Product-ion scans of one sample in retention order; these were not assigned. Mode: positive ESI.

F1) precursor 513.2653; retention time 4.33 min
m/z 513.265 999; 441.209 141; 313.204 60; 295.157 96; 241.104 73; 183.102 84; 165.093 60; 163.114 60; 153.091 72; 149.096 81; 133.103 66; 125.096 147; 123.082 84; 121.103 65; 111.081 76; 111.046 63; 109.101 77; 109.065 87; 107.086 123; 101.060 102; 99.044 118; 97.065 59; 95.086 109; 95.050 69; 93.070 85; 89.060 63; 83.050 59; 81.070 93.

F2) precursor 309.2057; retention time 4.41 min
m/z 309.209 682; 291.195 999; 273.185 668; 223.132 504; 205.122 751; 202.107 409; 163.111 603; 151.112 411; 149.096 398; 145.101 512; 137.096 393; 133.101 528; 131.086 409; 127.112 398; 125.096 522; 123.081 661; 121.101 502; 119.086 586; 109.101 625; 109.065 500; 107.086 712; 105.070 590; 99.081 556; 99.044 925; 95.086 843; 93.070 748; 81.070 690; 79.055 384.

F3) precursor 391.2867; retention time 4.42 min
m/z 375.224 95; 205.122 24; 167.034 103; 165.091 24; 163.111 22; 155.106 22; 150.027 101; 149.096 25; 149.023 999; 147.117 24; 145.101 23; 135.080 26; 133.101 26; 125.096 55; 123.081 35; 121.101 30; 121.040 126; 119.086 24; 109.101 28; 109.065 33; 107.086 43; 99.044 41; 97.065 28; 95.086 32; 95.050 27; 93.070 34; 85.065 25; 81.070 33.

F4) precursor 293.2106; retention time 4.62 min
m/z 277.220 310; 276.204 258; 275.200 999; 195.102 294; 163.112 313; 159.117 233; 151.112 544; 149.096 491; 147.117 326; 137.096 299; 135.117 237; 133.101 412; 125.096 388; 123.081 267; 121.101 379; 119.086 428; 111.044 260; 109.102 341; 107.086 643; 107.049 293; 105.070 315; 99.081 285; 95.086 518; 95.050 411; 93.070 443; 83.086 262; 81.070 491; 79.055 300.

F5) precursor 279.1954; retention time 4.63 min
m/z 279.199 756; 261.189 287; 165.091 227; 159.117 257; 149.133 311; 149.023 296; 147.117 248; 135.117 488; 133.101 347; 133.065 262; 127.112 496; 125.096 240; 125.060 689; 123.117 294; 121.101 525; 119.086 333; 111.117 325; 111.081 276; 109.101 719; 109.065 390; 107.086 553; 105.070 390; 99.081 270; 95.086 999; 93.070 579; 83.086 227; 81.070 879; 79.055 227.

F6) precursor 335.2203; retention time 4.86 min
m/z 335.219 999; 319.226 70; 317.216 86; 205.122 64; 159.117 83; 151.112 75; 149.096 67; 147.117 86; 145.101 89; 135.117 85; 133.101 76; 125.097 98; 123.080 85; 121.101 136; 119.086 102; 111.081 76; 109.101 113; 109.065 86; 107.086 160; 105.070 80; 99.081 74; 99.044 88; 97.065 82; 95.086 194; 95.051 72; 93.070 157; 85.065 75; 81.070 160.

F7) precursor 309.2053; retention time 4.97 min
m/z 309.209 546; 293.210 565; 291.195 999; 275.205 399; 273.185 312; 193.122 466; 151.112 374; 147.119 293; 145.103 285; 142.939 641; 137.096 562; 135.117 306; 133.103 354; 125.096 429; 123.082 555; 121.101 436; 119.086 358; 109.101 547; 109.066 331; 107.087 546; 105.070 354; 99.081 595; 95.086 890; 95.050 319; 93.070 534; 85.066 405; 81.070 756; 79.056 321.

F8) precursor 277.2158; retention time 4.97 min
m/z 259.209 260; 233.136 283; 181.122 358; 163.112 235; 161.133 268; 151.112 281; 149.134 467; 149.023 360; 147.117 441; 145.101 273; 135.117 662; 133.101 487; 125.096 259; 123.118 307; 121.101 673; 119.086 507; 117.070 227; 111.081 230; 109.102 579; 107.086 746; 105.070 540; 99.081 262; 95.086 932; 93.070 842; 91.055 438; 83.086 241; 81.070 999; 79.055 437.

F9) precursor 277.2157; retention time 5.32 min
m/z 235.169 240; 179.143 330; 165.127 149; 161.132 245; 151.112 515; 149.132 289; 149.023 386; 147.117 260; 135.117 489; 133.101 385; 125.096 153; 123.117 235; 121.101 522; 119.086 300; 109.101 467; 109.065 183; 107.086 674; 105.070 339; 99.081 195; 95.086 850; 95.050 387; 93.070 832; 91.055 314; 83.086 183; 83.050 171; 81.070 999; 81.034 315; 79.055 485.

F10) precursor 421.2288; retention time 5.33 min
m/z 421.232 497; 343.272 22; 342.269 252; 341.266 999; 322.147 26; 321.143 158; 297.239 13; 221.055 62; 203.044 37; 146.982 189.

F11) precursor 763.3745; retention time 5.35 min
m/z 423.236 20; 422.235 216; 421.232 999; 366.138 27; 365.135 125; 342.269 74; 341.266 337; 322.147 23; 321.143 184; 283.263 23; 227.127 34; 221.055 58; 215.127 30; 203.044 40; 189.112 21; 177.112 37; 146.982 173; 133.086 107; 125.096 26; 117.091 19; 109.101 29; 107.086 21; 97.102 23; 95.086 26; 89.060 198; 87.045 50; 85.102 25; 83.086 20.

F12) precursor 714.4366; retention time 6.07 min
m/z 635.461 41; 634.458 160; 633.454 174; 591.434 47; 590.431 394; 589.428 999; 177.112 16; 133.086 46; 117.091 15; 112.087 12; 110.071 11; 89.060 101; 87.045 19; 85.102 24.

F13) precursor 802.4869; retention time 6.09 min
m/z 723.513 20; 722.509 49; 721.507 53; 679.487 66; 678.484 433; 678.323 13; 677.480 999; 177.115 21; 133.086 58; 117.091 28; 112.087 21; 110.072 16; 97.103 12; 95.087 11; 89.060 101; 87.045 41; 85.102 30; 85.078 11.

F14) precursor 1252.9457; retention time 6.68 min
m/z 496.800 23; 490.561 26; 474.504 27; 447.355 125; 345.349 23; 293.338 23; 253.966 24; 233.177 32; 231.198 116; 209.888 22; 190.158 21; 175.135 110; 174.160 106; 173.154 999; 157.124 30; 138.978 29; 117.093 452; 115.112 667; 115.077 39; 108.978 21; 101.917 22; 101.097 143; 99.082 36; 88.873 23; 87.045 30.

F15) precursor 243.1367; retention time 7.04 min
m/z 243.137 411; 226.184 252; 221.124 79; 220.119 735; 216.127 49; 203.106 69; 202.109 999; 201.116 86; 186.224 43; 179.093 196; 175.101 90; 163.100 98; 162.092 60; 162.079 70; 161.082 810; 149.084 80; 148.088 48; 142.161 89; 137.083 44; 136.089 95; 135.068 81; 134.073 116; 124.088 53; 122.073 42; 120.057 130; 110.073 95; 109.078 45; 107.968 205.

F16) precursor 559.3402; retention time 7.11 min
m/z 528.856 15; 447.355 63; 359.094 14; 336.096 18; 335.089 144; 281.025 40; 280.031 122; 279.027 999; 261.021 61; 254.287 19; 224.963 51; 223.970 54; 222.965 747; 204.954 104; 188.978 35; 183.086 58; 158.111 14; 156.175 16; 151.112 16; 149.098 47; 133.087 13; 128.924 68; 127.022 70; 95.050 60; 89.061 23; 87.045 20; 85.077 31.

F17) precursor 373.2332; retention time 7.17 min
m/z 373.237 273; 328.236 260; 327.227 999; 327.163 40; 284.271 87; 283.266 67; 151.946 39; 115.955 40; 90.977 677; 87.093 48.

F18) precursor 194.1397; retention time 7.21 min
m/z 194.142 711; 179.129 239; 178.136 213; 177.113 733; 153.113 494; 152.120 350; 151.099 394; 150.104 228; 150.066 190; 149.082 338; 138.103 262; 137.109 222; 136.087 999; 135.093 183; 135.044 680; 124.087 283; 123.068 219; 112.087 879; 111.092 693; 111.081 178; 110.072 542; 109.076 357; 98.072 189; 97.076 376; 95.061 234; 89.060 168; 85.077 436; 83.061 324.

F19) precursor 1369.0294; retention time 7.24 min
m/z 877.512 42; 731.408 45; 447.354 85; 309.282 78; 233.178 68; 231.198 80; 175.134 68; 174.158 60; 173.154 999; 161.990 35; 117.093 457; 115.112 556; 101.097 80; 86.913 34.

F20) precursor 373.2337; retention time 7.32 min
m/z 373.238 249; 328.230 274; 327.227 999; 283.266 66; 220.048 30; 144.927 29; 103.076 37; 90.977 648.

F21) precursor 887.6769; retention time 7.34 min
m/z 887.684 999; 814.319 28; 735.624 23; 714.246 25; 413.652 28; 376.973 23; 309.281 48; 298.235 26; 203.175 21; 175.136 26; 99.081 22; 89.061 26; 87.045 30.

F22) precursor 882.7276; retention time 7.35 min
m/z 448.358 36; 447.348 103; 309.283 17; 146.126 88; 145.122 999; 133.087 17; 117.092 46; 115.077 39; 99.082 11; 89.061 30; 87.045 52; 81.071 12.

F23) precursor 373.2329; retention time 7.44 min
m/z 373.237 222; 342.040 23; 328.236 220; 327.226 999; 327.193 71; 283.266 47; 207.900 23; 173.098 26; 150.088 24; 95.087 28; 90.977 675; 85.077 33.

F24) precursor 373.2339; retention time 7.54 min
m/z 373.239 187; 328.236 184; 327.227 999; 248.835 34; 112.088 33; 90.977 633.

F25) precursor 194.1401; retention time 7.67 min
m/z 194.143 734; 179.129 226; 178.133 244; 177.113 703; 153.113 501; 153.077 199; 152.120 369; 151.097 366; 150.102 312; 149.082 525; 138.102 385; 137.109 243; 137.084 199; 136.087 963; 135.044 275; 125.084 197; 124.087 309; 123.067 240; 122.072 196; 112.087 999; 111.092 670; 110.072 523; 109.076 406; 98.072 243; 97.077 374; 95.061 307; 85.077 420; 83.061 334.

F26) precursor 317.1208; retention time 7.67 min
m/z 317.120 999; 259.169 19; 253.865 43; 235.073 21; 224.279 22; 221.131 22; 111.093 17; 110.073 29; 90.978 112; 83.061 20; 82.946 122; 80.948 256.

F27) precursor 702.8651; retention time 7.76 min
m/z 430.913 56; 363.930 13; 362.926 207; 294.938 64; 227.954 37; 226.951 999; 159.967 12; 158.964 451; 90.977 372.

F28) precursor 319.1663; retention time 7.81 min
m/z 319.166 999; 303.690 11; 297.876 48; 278.142 11; 274.854 512; 274.827 24; 273.862 45; 272.855 125; 256.844 153; 254.848 50; 246.859 14; 244.864 67; 234.860 138; 217.904 32; 216.853 69; 213.115 12; 200.854 10; 199.893 14; 198.857 18; 198.841 20; 184.891 100; 159.970 11; 149.073 18; 132.969 10; 116.974 12; 113.965 13; 97.987 10; 90.978 31.

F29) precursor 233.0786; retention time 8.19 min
m/z 233.082 999; 229.996 54; 228.966 42; 212.922 33; 211.987 36; 211.942 235; 210.954 126; 206.982 186; 204.935 115; 201.930 35; 193.930 211; 188.970 47; 188.926 66; 176.939 55; 131.976 52; 117.998 290; 113.964 255; 100.116 32; 99.988 338; 92.999 32; 90.978 29; 88.023 68; 84.960 259; 76.973 37.

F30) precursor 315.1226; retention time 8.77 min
m/z 244.891 11; 169.992 13; 167.152 12; 161.125 12; 160.057 12; 150.063 127; 149.060 999; 144.866 11; 105.035 196; 102.093 25; 95.050 12.

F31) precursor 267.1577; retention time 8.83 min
m/z 267.157 756; 249.150 107; 245.890 64; 244.886 999; 234.906 252; 231.140 49; 220.908 93; 217.895 58; 216.891 600; 209.119 83; 202.011 49; 167.109 58; 165.162 42; 121.103 52; 108.992 47; 99.045 103; 97.066 49; 95.086 52; 85.066 40; 84.961 68.

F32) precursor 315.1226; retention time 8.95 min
m/z 150.063 130; 149.062 999; 116.989 12; 105.035 173; 102.093 17.

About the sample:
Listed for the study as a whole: Homo sapiens, environmental samples
Acquired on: Orbitrap (Q-Exactive)
Preparation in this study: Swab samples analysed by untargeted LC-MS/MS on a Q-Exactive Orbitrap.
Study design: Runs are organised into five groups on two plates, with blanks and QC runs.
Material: swab
